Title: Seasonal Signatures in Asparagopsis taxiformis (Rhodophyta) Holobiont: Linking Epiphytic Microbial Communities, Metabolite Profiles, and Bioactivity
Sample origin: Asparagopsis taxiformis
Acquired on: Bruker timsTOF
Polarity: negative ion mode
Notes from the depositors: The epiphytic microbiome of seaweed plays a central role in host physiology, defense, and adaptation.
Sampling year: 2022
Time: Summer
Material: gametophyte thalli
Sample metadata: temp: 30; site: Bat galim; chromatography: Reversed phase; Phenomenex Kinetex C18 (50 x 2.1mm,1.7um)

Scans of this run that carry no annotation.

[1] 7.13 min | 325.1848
#m/e	Height
325.185	100.00

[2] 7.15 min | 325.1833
#m/e	Height
325.185	100.00

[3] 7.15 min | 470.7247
#m/e	Height
126.905	30.62
470.724	100.00

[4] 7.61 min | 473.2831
#m/e	Height
126.906	57.28
346.843	22.91
473.281	100.00

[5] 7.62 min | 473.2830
#m/e	Height
126.903	27.78
346.840	23.80
473.286	100.00

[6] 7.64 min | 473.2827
#m/e	Height
473.280	100.00

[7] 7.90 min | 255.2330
#m/e	Height
255.232	100.00

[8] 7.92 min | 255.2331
#m/e	Height
255.233	100.00

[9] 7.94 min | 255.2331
#m/e	Height
255.233	100.00

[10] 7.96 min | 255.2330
#m/e	Height
237.226	8.88
255.232	100.00

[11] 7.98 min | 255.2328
#m/e	Height
255.234	100.00

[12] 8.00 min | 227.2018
#m/e	Height
188.938	4.51
227.202	100.00

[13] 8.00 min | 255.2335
#m/e	Height
255.233	100.00

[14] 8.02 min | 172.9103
#m/e	Height
136.935	100.00

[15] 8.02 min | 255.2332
#m/e	Height
255.234	100.00

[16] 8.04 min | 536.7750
#m/e	Height
126.904	100.00
242.787	3.29

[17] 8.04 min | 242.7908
#m/e	Height
112.986	100.00

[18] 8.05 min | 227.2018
#m/e	Height
126.905	7.89
227.202	100.00

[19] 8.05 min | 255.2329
#m/e	Height
255.233	100.00

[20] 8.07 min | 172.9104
#m/e	Height
154.947	100.00

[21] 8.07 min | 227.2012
#m/e	Height
188.940	15.36
227.203	100.00

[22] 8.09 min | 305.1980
#m/e	Height
219.089	85.21
289.165	85.21
305.195	100.00

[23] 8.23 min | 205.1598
#m/e	Height
189.129	5.98
205.160	100.00

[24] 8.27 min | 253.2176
#m/e	Height
253.217	100.00

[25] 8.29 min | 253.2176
#m/e	Height
253.217	100.00

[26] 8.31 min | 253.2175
#m/e	Height
253.219	100.00

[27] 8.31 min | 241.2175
#m/e	Height
241.217	100.00

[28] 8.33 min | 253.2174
#m/e	Height
253.218	100.00

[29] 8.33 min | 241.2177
#m/e	Height
142.804	24.02
241.217	100.00

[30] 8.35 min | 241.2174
#m/e	Height
241.216	100.00

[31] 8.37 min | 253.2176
#m/e	Height
253.217	100.00

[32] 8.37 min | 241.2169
#m/e	Height
112.985	28.08
153.967	21.64
241.219	100.00

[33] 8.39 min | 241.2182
#m/e	Height
241.218	100.00

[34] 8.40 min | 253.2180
#m/e	Height
253.219	100.00

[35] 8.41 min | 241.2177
#m/e	Height
241.217	100.00

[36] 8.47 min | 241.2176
#m/e	Height
241.206	13.89
241.218	100.00

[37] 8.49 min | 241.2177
#m/e	Height
241.218	100.00

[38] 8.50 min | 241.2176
#m/e	Height
241.218	100.00

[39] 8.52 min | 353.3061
#m/e	Height
353.308	100.00

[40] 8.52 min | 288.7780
#m/e	Height
241.213	91.06
242.221	100.00

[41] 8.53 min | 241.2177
#m/e	Height
123.705	5.26
241.217	100.00

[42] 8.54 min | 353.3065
#m/e	Height
335.297	7.47
353.307	100.00

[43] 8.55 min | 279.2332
#m/e	Height
279.235	100.00

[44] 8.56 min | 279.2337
#m/e	Height
278.571	31.67
279.071	22.99
279.233	100.00

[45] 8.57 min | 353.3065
#m/e	Height
211.169	8.54
353.306	100.00

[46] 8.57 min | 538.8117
#m/e	Height
126.906	100.00

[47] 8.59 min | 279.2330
#m/e	Height
279.231	100.00

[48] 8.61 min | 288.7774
#m/e	Height
241.221	100.00

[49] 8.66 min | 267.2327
#m/e	Height
267.232	100.00

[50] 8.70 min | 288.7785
#m/e	Height
126.906	100.00

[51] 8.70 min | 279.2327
#m/e	Height
116.961	20.47
279.234	100.00

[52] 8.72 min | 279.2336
#m/e	Height
279.233	100.00

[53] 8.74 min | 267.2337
#m/e	Height
267.233	100.00

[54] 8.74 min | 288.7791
#m/e	Height
126.906	100.00

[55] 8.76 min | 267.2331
#m/e	Height
267.235	100.00

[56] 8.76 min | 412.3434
#m/e	Height
121.029	100.00

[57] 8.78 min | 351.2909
#m/e	Height
208.170	16.25
218.200	16.66
305.198	20.42
334.311	50.83
351.294	100.00

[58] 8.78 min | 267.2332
#m/e	Height
267.233	100.00

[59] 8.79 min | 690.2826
#m/e	Height
126.905	100.00
284.259	23.39

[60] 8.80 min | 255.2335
#m/e	Height
231.551	17.14
255.233	100.00

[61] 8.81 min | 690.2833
#m/e	Height
126.904	100.00
196.843	7.64
240.792	6.85
284.262	42.50
285.261	9.39

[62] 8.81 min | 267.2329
#m/e	Height
267.233	100.00

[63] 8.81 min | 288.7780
#m/e	Height
126.904	100.00

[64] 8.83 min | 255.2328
#m/e	Height
255.233	100.00

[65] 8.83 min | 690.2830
#m/e	Height
126.905	100.00
196.843	4.95
284.262	23.66
285.261	5.75
642.563	5.08

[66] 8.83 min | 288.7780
#m/e	Height
126.905	100.00

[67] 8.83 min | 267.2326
#m/e	Height
267.234	100.00

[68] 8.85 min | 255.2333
#m/e	Height
255.234	100.00

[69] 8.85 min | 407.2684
#m/e	Height
152.968	11.21
389.254	100.00
390.254	34.52
407.267	48.68

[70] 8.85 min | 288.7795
#m/e	Height
126.904	100.00
241.217	52.93

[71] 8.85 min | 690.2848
#m/e	Height
126.905	100.00
284.261	39.70

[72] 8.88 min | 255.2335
#m/e	Height
250.028	8.42
255.233	100.00

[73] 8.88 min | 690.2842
#m/e	Height
126.905	100.00
155.714	5.17
284.259	75.98
285.261	11.54

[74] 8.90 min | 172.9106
#m/e	Height
154.948	100.00

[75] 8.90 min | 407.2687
#m/e	Height
389.255	100.00
390.256	48.19
391.252	14.04
407.268	42.38

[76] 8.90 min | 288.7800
#m/e	Height
126.905	100.00

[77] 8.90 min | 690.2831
#m/e	Height
126.905	100.00
284.259	43.38
285.262	16.37

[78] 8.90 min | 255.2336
#m/e	Height
255.229	100.00

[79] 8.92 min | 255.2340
#m/e	Height
255.233	100.00

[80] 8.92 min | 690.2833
#m/e	Height
126.905	100.00
284.259	70.41
285.264	9.75
642.555	6.83
642.576	7.81

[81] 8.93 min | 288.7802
#m/e	Height
126.906	100.00

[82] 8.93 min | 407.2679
#m/e	Height
389.254	100.00
390.257	25.98
391.227	11.60
407.266	43.16

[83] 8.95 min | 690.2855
#m/e	Height
126.905	100.00
284.260	77.20
285.261	6.54

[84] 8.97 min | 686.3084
#m/e	Height
126.905	100.00

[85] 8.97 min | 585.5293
#m/e	Height
126.906	3.89
255.233	100.00
256.236	14.50

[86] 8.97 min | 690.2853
#m/e	Height
126.906	100.00
284.260	46.80
285.264	15.80
550.236	11.53

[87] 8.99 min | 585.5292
#m/e	Height
126.905	9.27
255.233	100.00
256.237	16.48

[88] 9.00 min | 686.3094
#m/e	Height
126.905	100.00
167.068	3.84
240.795	3.74
312.291	4.34
407.264	5.76

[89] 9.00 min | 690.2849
#m/e	Height
126.905	100.00
198.841	4.27
284.260	50.39
285.264	7.62

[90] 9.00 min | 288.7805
#m/e	Height
126.904	100.00

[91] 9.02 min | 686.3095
#m/e	Height
126.905	100.00
641.570	2.93
